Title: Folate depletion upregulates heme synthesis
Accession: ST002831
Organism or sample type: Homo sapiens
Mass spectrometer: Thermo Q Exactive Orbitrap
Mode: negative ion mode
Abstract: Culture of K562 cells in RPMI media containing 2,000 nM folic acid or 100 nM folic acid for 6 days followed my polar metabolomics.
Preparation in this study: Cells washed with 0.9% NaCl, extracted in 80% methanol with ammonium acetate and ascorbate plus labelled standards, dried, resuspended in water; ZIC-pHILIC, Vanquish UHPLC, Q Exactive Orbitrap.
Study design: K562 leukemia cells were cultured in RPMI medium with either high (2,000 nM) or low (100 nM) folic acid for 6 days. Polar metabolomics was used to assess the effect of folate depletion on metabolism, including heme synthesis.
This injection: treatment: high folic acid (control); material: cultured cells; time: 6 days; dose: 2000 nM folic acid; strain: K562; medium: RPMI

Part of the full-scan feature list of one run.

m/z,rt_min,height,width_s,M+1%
265.073,7.36,8.0e5,8,8
217.035,7.36,7.7e5,15,-
189.021,7.36,4.9e5,11,-
304.981,7.36,3.5e5,6,12
207.997,7.36,2.5e5,15,-
176.020,7.36,2.3e5,13,-
125.035,7.36,2.2e5,19,-
264.077,7.36,2.0e5,6,-
337.037,7.36,1.7e5,6,-
359.090,7.36,1.6e5,7,18
185.057,7.36,1.5e5,17,-
457.110,7.36,1.1e5,15,23
283.046,7.36,9.6e4,22,-
286.970,7.38,1.4e5,9,-
151.061,7.40,6.7e5,17,-
237.004,7.40,1.6e5,23,-
193.014,7.40,1.3e5,13,-
96.977,7.40,1.2e5,85,-
233.047,7.40,1.0e5,6,-
153.019,7.43,7.9e5,17,-
104.988,7.43,1.4e5,9,-
420.145,7.43,1.2e5,10,-
219.119,7.43,1.2e5,22,-
219.049,7.43,1.1e5,9,-
310.068,7.43,8.5e4,11,-
105.048,7.47,4.3e5,11,-
254.005,7.47,3.4e5,9,-
145.012,7.47,2.6e5,15,-
105.012,7.47,2.4e5,13,-
105.007,7.47,2.2e5,15,-
204.087,7.47,1.7e5,17,-
163.040,7.47,1.2e5,15,-
186.086,7.47,1.2e5,13,-
307.080,7.47,1.0e5,15,-
222.039,7.47,9.3e4,20,-
383.122,7.47,8.7e4,11,-
330.979,7.50,6.7e5,19,13
190.094,7.50,6.1e5,15,-
72.993,7.50,5.2e5,17,-
202.048,7.50,3.0e5,17,-
